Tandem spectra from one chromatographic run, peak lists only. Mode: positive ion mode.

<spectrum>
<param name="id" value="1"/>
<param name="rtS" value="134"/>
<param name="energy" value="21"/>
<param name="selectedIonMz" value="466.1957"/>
<mz_values>56.8908 90.0605 381.9116 414.1864 418.3030 422.0205</mz_values>
<intensity_values>100.00 94.82 99.66 97.17 99.02 91.60</intensity_values>
</spectrum>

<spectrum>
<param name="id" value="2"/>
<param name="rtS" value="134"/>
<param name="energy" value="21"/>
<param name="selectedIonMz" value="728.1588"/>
<mz_values>202.0896 342.1968 439.2982 498.9323 512.9502 544.9717 650.4899</mz_values>
<intensity_values>83.54 54.25 52.00 69.68 100.00 76.76 61.28</intensity_values>
</spectrum>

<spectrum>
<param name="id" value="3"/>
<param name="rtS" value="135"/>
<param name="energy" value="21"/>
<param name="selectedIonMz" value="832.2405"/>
<mz_values>149.0447 179.8062 203.0850 221.0845 239.0946 281.0514 299.0623 341.0172 355.0700 359.0284 415.0385 466.0201 503.1085 832.2405</mz_values>
<intensity_values>6.55 4.80 25.54 14.72 8.76 7.89 16.96 7.23 61.91 9.93 5.63 5.71 6.02 100.00</intensity_values>
</spectrum>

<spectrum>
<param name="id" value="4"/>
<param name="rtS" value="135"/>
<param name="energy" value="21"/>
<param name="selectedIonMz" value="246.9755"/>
<mz_values>51.9249 54.0543 120.9703 184.8657 203.0860 210.8437 233.0314</mz_values>
<intensity_values>21.44 19.62 19.84 22.75 100.00 19.31 85.64</intensity_values>
</spectrum>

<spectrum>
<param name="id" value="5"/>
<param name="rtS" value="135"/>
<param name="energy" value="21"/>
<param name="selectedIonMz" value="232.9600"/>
<mz_values>87.9703 93.8605 189.0054 190.9967 203.0855 219.0152</mz_values>
<intensity_values>16.25 14.74 27.43 17.89 100.00 86.68</intensity_values>
</spectrum>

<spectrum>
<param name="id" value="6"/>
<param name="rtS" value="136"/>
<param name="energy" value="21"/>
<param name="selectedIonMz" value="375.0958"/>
<mz_values>67.0094 244.0943 246.9752 258.9759 272.9922 276.9862 291.0017 294.9959 309.0125 325.7908 333.0482 375.0957</mz_values>
<intensity_values>1.44 1.49 1.61 3.86 3.85 38.06 100.00 2.67 6.46 1.72 1.85 52.39</intensity_values>
</spectrum>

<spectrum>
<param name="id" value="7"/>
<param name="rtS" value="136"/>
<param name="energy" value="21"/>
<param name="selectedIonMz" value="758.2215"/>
<mz_values>87.0360 106.1150 149.0448 203.0856 221.0843 225.0429 239.0945 281.0512 299.0617 341.0188 344.9771 355.0699 359.0288 370.9969 415.0375 429.0883 503.1073 656.5088 758.2217</mz_values>
<intensity_values>2.50 2.07 9.84 10.33 5.57 5.22 5.92 12.88 25.20 7.72 2.24 11.21 12.25 2.18 15.88 12.72 8.94 2.12 100.00</intensity_values>
</spectrum>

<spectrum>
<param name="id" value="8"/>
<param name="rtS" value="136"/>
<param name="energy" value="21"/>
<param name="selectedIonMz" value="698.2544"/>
<mz_values>149.0450 203.0852 216.0584 221.0849 225.0435 239.0954 272.2271 281.0511 295.1042 369.1235 466.4532 625.0383 698.2554</mz_values>
<intensity_values>22.22 62.35 13.61 42.63 27.20 18.18 12.46 14.86 26.37 34.33 14.90 16.72 100.00</intensity_values>
</spectrum>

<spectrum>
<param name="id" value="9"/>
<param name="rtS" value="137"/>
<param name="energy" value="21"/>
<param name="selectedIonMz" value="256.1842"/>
<mz_values>80.9477 82.9449 194.0093 198.8626 256.1842</mz_values>
<intensity_values>10.96 2.55 13.42 2.24 100.00</intensity_values>
</spectrum>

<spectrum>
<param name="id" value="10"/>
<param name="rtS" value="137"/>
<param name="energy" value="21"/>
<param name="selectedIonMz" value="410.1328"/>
<mz_values>59.0646 80.9480 126.1402 146.0186</mz_values>
<intensity_values>100.00 78.08 78.17 86.96</intensity_values>
</spectrum>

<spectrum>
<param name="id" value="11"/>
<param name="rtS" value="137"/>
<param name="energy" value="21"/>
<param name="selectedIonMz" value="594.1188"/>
<mz_values>73.9078 111.0551 122.9423 184.1080 257.8634 312.0529 319.0101 577.1345</mz_values>
<intensity_values>79.49 73.19 73.19 74.71 72.02 73.78 75.98 100.00</intensity_values>
</spectrum>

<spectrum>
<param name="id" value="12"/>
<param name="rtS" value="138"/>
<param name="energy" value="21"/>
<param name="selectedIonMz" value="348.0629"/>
<mz_values>63.0040 72.0481 79.0061 80.9481 266.2444 291.0019 292.0023 305.0180 306.0179 348.0654</mz_values>
<intensity_values>7.27 6.40 6.24 7.53 7.60 26.05 79.39 8.97 93.99 100.00</intensity_values>
</spectrum>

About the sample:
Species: Homo sapiens; human cytomegalovirus
Mass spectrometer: Thermo Orbitrap Exploris 240
Preparation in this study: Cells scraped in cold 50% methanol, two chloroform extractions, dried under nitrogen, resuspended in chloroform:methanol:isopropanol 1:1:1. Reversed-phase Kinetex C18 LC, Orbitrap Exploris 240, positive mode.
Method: positive mode, reversed phase C18
Treatment: HCMV infection with vehicle (water)
Material: cultured primary fibroblast cells
Time: 72 hours post infection
Strain: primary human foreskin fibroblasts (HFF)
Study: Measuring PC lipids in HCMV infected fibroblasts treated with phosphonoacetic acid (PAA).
